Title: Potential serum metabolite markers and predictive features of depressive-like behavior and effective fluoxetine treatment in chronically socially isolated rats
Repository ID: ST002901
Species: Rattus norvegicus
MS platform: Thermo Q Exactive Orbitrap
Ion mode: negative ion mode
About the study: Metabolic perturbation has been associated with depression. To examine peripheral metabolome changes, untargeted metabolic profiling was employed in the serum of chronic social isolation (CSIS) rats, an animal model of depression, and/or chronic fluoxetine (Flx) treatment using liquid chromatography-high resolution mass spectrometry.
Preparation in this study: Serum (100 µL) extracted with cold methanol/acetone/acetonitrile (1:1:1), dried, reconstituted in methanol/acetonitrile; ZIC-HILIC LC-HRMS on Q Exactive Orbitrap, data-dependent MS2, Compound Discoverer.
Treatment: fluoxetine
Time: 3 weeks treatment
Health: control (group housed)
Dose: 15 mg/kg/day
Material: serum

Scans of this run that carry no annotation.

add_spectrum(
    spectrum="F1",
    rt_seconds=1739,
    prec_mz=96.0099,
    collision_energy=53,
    MZ=np.array([50.0032, 68.0143, 71.4125]),
    height=np.array([534, 1000, 532])
)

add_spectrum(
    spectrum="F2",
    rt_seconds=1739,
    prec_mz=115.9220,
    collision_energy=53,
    MZ=np.array([54.4223, 60.9012, 67.2339, 72.7849, 81.3692, 87.7416, 90.0166, 96.2142, 102.4949, 107.7832]),
    height=np.array([730, 791, 784, 850, 1000, 841, 896, 927, 938, 897])
)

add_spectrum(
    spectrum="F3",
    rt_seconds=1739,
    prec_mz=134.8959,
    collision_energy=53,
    MZ=np.array([58.7050, 64.8530, 67.7238, 91.0058]),
    height=np.array([898, 867, 860, 1000])
)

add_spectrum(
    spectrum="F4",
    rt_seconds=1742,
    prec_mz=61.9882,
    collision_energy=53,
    MZ=np.array([61.9883]),
    height=np.array([1000])
)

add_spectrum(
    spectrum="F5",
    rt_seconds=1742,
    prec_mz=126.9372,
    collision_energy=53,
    MZ=np.array([62.6391, 82.9465, 122.9716]),
    height=np.array([367, 1000, 426])
)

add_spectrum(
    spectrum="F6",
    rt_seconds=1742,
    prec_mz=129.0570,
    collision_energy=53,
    MZ=np.array([57.0916, 60.1336, 80.3882, 84.9434, 91.9768, 99.3921]),
    height=np.array([640, 561, 616, 1000, 722, 606])
)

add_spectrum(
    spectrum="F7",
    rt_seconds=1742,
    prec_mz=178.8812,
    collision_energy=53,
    MZ=np.array([57.9755, 62.7990, 98.1015, 100.4629, 102.2774, 120.8449, 175.7012]),
    height=np.array([1000, 311, 367, 333, 387, 339, 382])
)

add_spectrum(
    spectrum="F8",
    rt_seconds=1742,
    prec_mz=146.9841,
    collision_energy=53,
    MZ=np.array([61.9882]),
    height=np.array([1000])
)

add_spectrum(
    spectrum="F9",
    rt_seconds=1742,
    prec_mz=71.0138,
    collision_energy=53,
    MZ=np.array([69.8423]),
    height=np.array([1000])
)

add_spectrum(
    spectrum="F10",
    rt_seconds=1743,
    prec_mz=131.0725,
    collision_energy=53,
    MZ=np.array([51.2081, 52.4615, 55.7530, 72.2179, 88.6338, 97.1890, 104.0341, 131.0729]),
    height=np.array([700, 776, 806, 840, 720, 864, 891, 1000])
)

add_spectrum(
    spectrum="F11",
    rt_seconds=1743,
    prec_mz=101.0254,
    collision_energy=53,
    MZ=np.array([50.6840, 57.4193, 59.1770, 65.2226, 67.9808]),
    height=np.array([809, 877, 1000, 877, 983])
)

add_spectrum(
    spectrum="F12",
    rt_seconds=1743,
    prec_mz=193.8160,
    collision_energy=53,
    MZ=np.array([52.4971, 54.2986, 91.9738]),
    height=np.array([586, 568, 1000])
)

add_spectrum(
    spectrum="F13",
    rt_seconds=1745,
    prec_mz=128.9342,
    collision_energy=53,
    MZ=np.array([54.3196, 61.1554, 76.6206]),
    height=np.array([899, 1000, 993])
)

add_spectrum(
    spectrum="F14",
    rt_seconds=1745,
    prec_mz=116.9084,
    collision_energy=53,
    MZ=np.array([73.0297, 97.9474, 99.9268]),
    height=np.array([168, 150, 1000])
)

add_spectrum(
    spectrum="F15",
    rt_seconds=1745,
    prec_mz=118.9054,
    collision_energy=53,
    MZ=np.array([50.3150, 59.9122, 60.5422, 116.9608]),
    height=np.array([913, 999, 975, 1000])
)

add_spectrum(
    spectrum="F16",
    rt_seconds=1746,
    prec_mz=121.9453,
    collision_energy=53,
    MZ=np.array([52.0742, 61.9882, 62.7134, 84.3832, 90.0814, 104.4981]),
    height=np.array([162, 1000, 133, 139, 161, 156])
)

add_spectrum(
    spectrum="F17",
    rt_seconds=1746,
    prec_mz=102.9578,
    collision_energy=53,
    MZ=np.array([51.0467, 54.9033, 57.0767, 66.9968, 71.0008, 76.9198, 78.0059, 89.0564, 91.0931, 97.0527]),
    height=np.array([601, 533, 527, 1000, 717, 721, 666, 741, 628, 592])
)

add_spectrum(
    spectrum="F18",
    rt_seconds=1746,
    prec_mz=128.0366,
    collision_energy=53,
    MZ=np.array([62.1233, 62.6801, 83.7749, 84.4132, 91.2837, 128.0368]),
    height=np.array([551, 587, 587, 632, 590, 1000])
)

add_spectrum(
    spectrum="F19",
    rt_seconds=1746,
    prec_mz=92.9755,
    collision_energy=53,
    MZ=np.array([50.9912, 64.9414, 65.0145, 65.9984, 73.9125, 75.0060]),
    height=np.array([338, 354, 1000, 352, 377, 380])
)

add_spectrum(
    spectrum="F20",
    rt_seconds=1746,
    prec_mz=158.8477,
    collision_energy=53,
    MZ=np.array([66.1522, 100.8957, 134.0609, 158.8490]),
    height=np.array([747, 836, 919, 1000])
)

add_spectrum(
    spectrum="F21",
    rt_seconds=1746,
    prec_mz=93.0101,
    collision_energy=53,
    MZ=np.array([51.3633, 53.1121, 54.1847, 60.1688, 63.1035, 65.8530, 66.3065, 93.0101]),
    height=np.array([520, 442, 425, 528, 467, 446, 456, 1000])
)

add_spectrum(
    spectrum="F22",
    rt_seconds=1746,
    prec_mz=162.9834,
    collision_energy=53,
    MZ=np.array([62.5063, 83.7089, 84.8517, 91.9758, 116.2730, 143.4092]),
    height=np.array([808, 1000, 919, 879, 863, 949])
)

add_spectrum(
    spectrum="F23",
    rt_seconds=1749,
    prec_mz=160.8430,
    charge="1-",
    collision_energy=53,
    MZ=np.array([61.2607, 65.1266, 68.6673, 126.2857, 160.8427]),
    height=np.array([154, 196, 190, 181, 1000])
)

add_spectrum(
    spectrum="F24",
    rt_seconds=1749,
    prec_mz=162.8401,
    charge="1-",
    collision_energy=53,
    MZ=np.array([52.7600, 83.1422, 107.8054, 162.8403]),
    height=np.array([74, 101, 86, 1000])
)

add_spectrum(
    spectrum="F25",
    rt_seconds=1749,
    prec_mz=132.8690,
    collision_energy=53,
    MZ=np.array([54.0432, 63.9276, 128.8379, 132.8687]),
    height=np.array([359, 412, 474, 1000])
)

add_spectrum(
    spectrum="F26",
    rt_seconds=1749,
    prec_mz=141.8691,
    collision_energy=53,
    MZ=np.array([55.7597, 69.6737]),
    height=np.array([1000, 950])
)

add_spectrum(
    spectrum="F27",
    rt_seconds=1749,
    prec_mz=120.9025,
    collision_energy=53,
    MZ=np.array([55.9634, 56.1755, 84.6078]),
    height=np.array([928, 887, 1000])
)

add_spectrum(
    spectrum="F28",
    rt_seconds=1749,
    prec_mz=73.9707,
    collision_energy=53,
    MZ=np.array([54.0325, 54.3831]),
    height=np.array([1000, 982])
)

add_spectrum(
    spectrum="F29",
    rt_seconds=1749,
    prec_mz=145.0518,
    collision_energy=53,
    MZ=np.array([64.0853, 86.0095, 97.5533, 101.6962, 128.1969]),
    height=np.array([875, 957, 875, 988, 1000])
)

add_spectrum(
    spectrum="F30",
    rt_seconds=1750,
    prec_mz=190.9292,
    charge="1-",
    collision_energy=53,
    MZ=np.array([59.1439, 64.9130, 66.8310, 67.4324, 70.1261, 92.2552, 93.4275, 105.9576, 121.7581, 122.9264]),
    height=np.array([734, 691, 675, 731, 741, 798, 1000, 831, 924, 830])
)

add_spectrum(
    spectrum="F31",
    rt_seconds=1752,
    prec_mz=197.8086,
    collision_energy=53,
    MZ=np.array([91.9739, 118.8984, 160.8430, 162.8402, 197.8085]),
    height=np.array([65, 46, 358, 1000, 451])
)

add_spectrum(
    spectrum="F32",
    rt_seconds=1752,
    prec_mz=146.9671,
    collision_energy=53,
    MZ=np.array([61.9882, 79.9154]),
    height=np.array([1000, 43])
)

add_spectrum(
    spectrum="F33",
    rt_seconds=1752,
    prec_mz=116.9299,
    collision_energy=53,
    MZ=np.array([73.0295, 90.8823, 91.9747, 99.9267, 114.1141, 116.9300]),
    height=np.array([232, 160, 284, 1000, 170, 600])
)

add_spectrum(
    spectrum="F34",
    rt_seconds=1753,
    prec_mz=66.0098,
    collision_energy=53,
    MZ=np.array([54.0359, 59.7973, 66.0097]),
    height=np.array([49, 51, 1000])
)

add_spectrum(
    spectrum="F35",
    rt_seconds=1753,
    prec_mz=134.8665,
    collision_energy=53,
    MZ=np.array([56.9276, 65.0605, 99.9268, 134.8665]),
    height=np.array([309, 342, 469, 1000])
)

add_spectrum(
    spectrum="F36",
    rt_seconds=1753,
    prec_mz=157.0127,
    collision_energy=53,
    MZ=np.array([52.8566, 54.2217, 55.3647, 60.1760, 62.6058, 79.3711, 84.8474, 89.0251, 136.3984]),
    height=np.array([261, 241, 260, 258, 283, 283, 325, 1000, 367])
)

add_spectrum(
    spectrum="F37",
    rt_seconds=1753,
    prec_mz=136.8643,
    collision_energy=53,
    MZ=np.array([55.2384, 90.7969, 93.0354, 136.8635]),
    height=np.array([533, 456, 1000, 733])
)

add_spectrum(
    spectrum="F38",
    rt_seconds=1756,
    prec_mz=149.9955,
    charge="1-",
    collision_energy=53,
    MZ=np.array([53.5036, 59.3654, 106.0060, 129.5667, 149.9955]),
    height=np.array([453, 389, 716, 471, 1000])
)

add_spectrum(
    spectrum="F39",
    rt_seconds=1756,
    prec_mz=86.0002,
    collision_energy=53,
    MZ=np.array([58.6159, 64.0570, 86.0002]),
    height=np.array([207, 244, 1000])
)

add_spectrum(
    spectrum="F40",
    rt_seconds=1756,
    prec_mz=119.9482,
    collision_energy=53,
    MZ=np.array([61.9882, 88.4972, 102.9746, 105.3429]),
    height=np.array([1000, 45, 53, 50])
)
